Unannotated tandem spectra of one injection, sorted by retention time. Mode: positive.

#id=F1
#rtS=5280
mass/charge    height
519.80         50
563.90         50
586.30         50
592.80         50
599.10         50
604.25         50
604.60         100
732.90         50
786.70         100
788.50         50
873.80         50
896.00         50
914.20         50
946.20         50
1120.10        50

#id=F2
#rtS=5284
mass/charge    height
424.90         100
481.40         50
497.70         50
565.90         50
578.80         50
592.60         50
593.00         50
604.20         100
604.60         50
604.95         50
616.70         50
620.80         50
621.70         50
774.60         50
774.90         50
789.40         50
815.70         50
847.90         50
858.50         50
888.00         100
977.30         100
1119.40        100

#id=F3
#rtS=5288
mass/charge    height
561.20         33
592.30         33
592.50         67
592.70         33
593.00         33
604.50         33
732.70         33
733.20         33
786.70         33
791.40         33
802.80         33
813.40         33
834.00         33
895.20         67
965.40         33
992.60         67
1030.70        33
1116.30        100
1119.40        33
1124.50        33
1174.90        33

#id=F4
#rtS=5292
mass/charge    height
454.40         50
481.00         100
538.40         50
546.40         50
604.55         50
604.85         50
620.70         50
626.40         50
715.70         50
720.10         50
732.00         50
732.90         50
736.20         50
755.90         50
763.20         50
786.70         50
789.00         50
837.80         50
989.20         50
1024.50        100
1030.30        50
1031.30        50

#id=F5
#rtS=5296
mass/charge    height
496.50         50
522.00         50
593.90         50
604.35         50
604.67         100
605.00         50
605.30         50
630.20         50
730.50         50
758.50         50
761.30         50
790.00         100
816.40         100
886.80         50
893.80         50
901.00         50
1034.80        50
1049.50        50
1073.60        50
1107.20        50
1117.20        50
1120.60        50

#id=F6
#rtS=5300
mass/charge    height
408.90         20
449.70         20
454.20         20
479.50         20
480.75         20
481.40         40
494.70         40
499.30         20
506.80         20
592.55         20
592.80         60
601.00         20
603.90         20
604.30         20
604.70         100
605.10         20
606.10         20
606.75         20
618.80         20
642.10         20
686.60         20
969.10         40

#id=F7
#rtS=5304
mass/charge    height
592.50         50
592.70         50
593.10         50
604.73         100
605.30         50
618.80         50
622.30         100
687.80         50
787.50         50
791.70         50
804.50         50
846.70         50
860.10         50
886.80         50
993.50         50
1089.50        50
1172.90        100

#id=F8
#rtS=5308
mass/charge    height
480.80         50
488.60         50
506.60         50
509.30         50
558.50         50
592.63         100
604.37         100
604.60         50
604.80         100
606.20         50
638.80         100
646.30         50
772.70         50
788.00         50
811.90         50
837.10         50
861.00         50
896.00         50
1009.70        50
1119.10        50

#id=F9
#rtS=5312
mass/charge    height
494.70         33
539.80         33
573.20         33
592.60         33
604.15         33
604.40         100
604.60         67
605.10         33
605.40         33
605.60         67
646.90         33
696.70         67
742.70         33
761.10         33
994.50         33
1094.10        33
1106.70        33
1118.10        33
1119.10        33
1132.50        33
1147.10        33
1171.40        33

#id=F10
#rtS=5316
mass/charge    height
470.70         50
564.80         50
592.57         100
603.90         50
604.63         100
604.77         100
760.10         50
762.20         50
774.70         50
786.70         50
786.90         50
810.60         50
817.80         50
835.20         50
886.60         50
904.70         50
1082.90        50
1089.80        50

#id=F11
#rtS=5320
mass/charge    height
575.00         50
587.20         50
593.80         50
604.20         50
604.40         100
604.75         50
605.00         50
613.20         50
635.60         50
734.80         50
760.40         50
763.20         50
776.60         50
842.50         50
858.70         50
875.90         50
1129.10        50
1145.60        50
1146.70        50
1172.90        50

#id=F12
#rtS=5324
mass/charge    height
422.60         33
437.40         33
507.60         67
508.30         33
536.20         33
592.20         33
592.60         100
593.60         33
604.50         33
604.70         33
604.90         33
693.40         33
718.80         67
719.40         33
734.80         33
759.30         33
773.80         33
774.70         33
788.30         33
822.70         67
835.40         33
1027.00        67

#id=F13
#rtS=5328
mass/charge    height
477.60         50
495.80         50
515.30         50
528.80         50
592.70         50
604.30         100
604.70         100
605.80         50
620.90         50
704.90         50
787.30         50
788.20         50
791.60         50
856.10         50
1080.80        50
1144.80        50
1146.50        50
1148.40        50
1170.50        50

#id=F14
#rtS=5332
mass/charge    height
430.60         50
437.80         50
481.80         50
482.20         50
495.10         50
520.30         50
592.75         50
593.80         50
603.80         50
604.10         50
604.40         50
604.70         50
604.90         100
605.20         50
605.40         50
693.30         100
746.50         50
808.10         50
813.40         50
814.10         50
841.50         50
1149.00        50

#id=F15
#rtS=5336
mass/charge    height
482.20         33
564.50         33
592.50         33
592.90         33
604.20         100
604.65         33
604.72         67
607.50         33
618.30         33
634.40         33
700.60         33
732.30         33
776.50         67
808.70         33
828.10         33
1082.10        33
1119.00        33
1143.00        33
1145.90        33
1159.90        33

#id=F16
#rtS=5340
mass/charge    height
538.10         50
593.40         50
604.20         50
605.80         50
618.80         50
725.60         50
747.00         50
784.50         100
787.50         50
991.20         50
1041.90        50
1068.90        50
1145.60        50

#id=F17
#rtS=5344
mass/charge    height
506.80         100
592.00         100
592.80         100
606.10         100
608.00         100
622.00         100
669.70         100
690.40         100
702.10         100
749.20         100
761.10         100
788.60         100
818.10         100
828.80         100
861.00         100
891.50         100
939.10         100
982.20         100
1003.20        100
1173.20        100

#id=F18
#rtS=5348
mass/charge    height
586.70         50
592.70         50
604.40         50
604.75         50
605.40         50
648.70         100
648.90         50
703.10         50
705.90         50
729.30         50
742.00         50
760.10         50
761.00         50
763.40         50
815.60         50
844.60         50
870.10         50
940.00         50

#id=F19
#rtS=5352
mass/charge    height
437.80         50
472.70         50
519.80         50
583.80         50
592.80         50
593.15         50
604.50         50
605.00         50
606.40         50
722.80         50
727.40         50
744.90         50
760.00         50
760.90         50
787.30         50
922.60         100
957.70         50
1016.90        50
1134.20        50
1174.30        50

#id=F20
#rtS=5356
mass/charge    height
486.70         50
488.70         50
504.50         100
552.60         50
564.40         50
592.30         50
592.70         50
593.60         100
604.40         100
605.00         50
620.40         50
627.60         50
650.50         50
727.90         50
812.60         50
862.40         50
883.90         50
1006.80        50
1074.90        50
1120.50        50
1145.00        50
1156.70        50

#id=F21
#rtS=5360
mass/charge    height
421.60         33
486.30         67
515.60         33
541.90         67
592.10         33
592.65         33
594.00         33
604.50         67
604.70         100
605.40         33
622.10         67
690.20         33
747.90         33
760.60         33
768.60         67
816.00         33
860.30         33
887.50         33
894.40         33
898.70         33
921.60         33
1028.30        33

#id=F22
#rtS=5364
mass/charge    height
427.70         33
494.70         33
592.00         33
592.70         100
604.60         33
604.95         33
720.30         33
741.20         33
786.20         33
788.90         67
789.90         33
815.10         33
860.50         33
861.90         67
873.70         33
884.50         33
932.20         33
1003.80        33
1051.40        33

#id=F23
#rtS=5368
mass/charge    height
495.50         50
518.80         50
592.60         50
592.90         100
593.70         50
604.80         100
605.20         50
605.40         50
605.70         50
646.20         50
647.90         50
706.90         50
750.50         50
814.80         50
894.90         50
952.70         50
990.80         50
1103.60        50
1145.60        50
1146.60        50
1148.30        50
1172.30        50

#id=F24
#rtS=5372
mass/charge    height
424.50         50
437.40         50
453.30         50
463.00         50
481.30         50
592.60         100
604.50         100
605.10         50
605.30         50
606.00         50
761.50         50
762.50         50
825.80         50
861.20         50
1019.20        50
1030.40        50

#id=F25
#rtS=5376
mass/charge    height
481.60         100
485.70         50
592.30         50
604.33         100
606.50         100
607.30         50
620.20         50
785.60         50
792.00         100
796.60         50
838.80         50
848.70         50
861.20         50
955.00         50
1034.30        50
1063.70        50
1121.50        50
1172.10        50
1174.50        100

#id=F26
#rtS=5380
mass/charge    height
592.20         50
592.83         100
593.60         50
594.20         50
604.20         50
604.45         50
604.90         50
605.10         50
606.50         50
618.60         50
635.10         100
687.30         50
774.80         50
784.80         50
794.70         50
816.00         50
860.30         50
861.20         50
874.10         50
895.40         50
902.10         50
1084.70        50

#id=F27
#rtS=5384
mass/charge    height
424.80         50
447.70         50
449.10         50
462.10         50
593.00         50
604.65         50
605.10         100
605.80         100
656.60         50
669.70         50
732.80         50
760.60         50
760.90         100
786.30         100
811.60         50
816.70         50
861.80         50
862.40         50
925.60         50
983.50         50
1003.00        50
1116.00        50

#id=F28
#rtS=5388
mass/charge    height
429.20         50
468.40         50
480.20         50
480.50         100
481.20         100
481.40         50
483.80         50
506.20         50
511.30         50
574.60         50
592.90         50
604.50         50
605.00         50
721.00         50
732.60         50
760.20         50
813.90         100
822.30         50
861.70         50
862.50         50
1107.60        100
1119.83        100

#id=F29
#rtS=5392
mass/charge    height
480.50         50
480.90         50
488.50         50
568.50         50
592.00         50
592.80         50
593.23         100
594.20         50
605.30         50
619.00         50
621.80         50
647.60         50
706.40         50
731.80         50
752.20         50
780.80         50
798.00         50
912.80         50
914.00         50
954.90         100
965.80         50
1008.30        50

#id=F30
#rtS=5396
mass/charge    height
406.30         100
413.70         50
423.60         50
429.80         100
469.80         50
496.60         50
552.60         100
592.00         50
604.00         50
604.50         50
604.70         50
605.00         100
647.00         50
732.00         50
735.30         50
786.90         50
817.80         50
879.00         50
888.70         50
938.50         100
965.40         50
1120.50        100

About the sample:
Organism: Mus musculus
Mass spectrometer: ABI Sciex 4000 QTrap
Study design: Lipidomics of fibroblasts defective in peroxisome division factors (DLP1, NME3, Pex11β) compared with controls. Mouse embryonic fibroblasts from Drp1- and Pex11β-knockout mice are compared with wild type. Phospholipid composition was measured by targeted LC-MS/MS.
Material: cultured mouse embryonic fibroblasts
Method: reversed phase, PC detection
Sample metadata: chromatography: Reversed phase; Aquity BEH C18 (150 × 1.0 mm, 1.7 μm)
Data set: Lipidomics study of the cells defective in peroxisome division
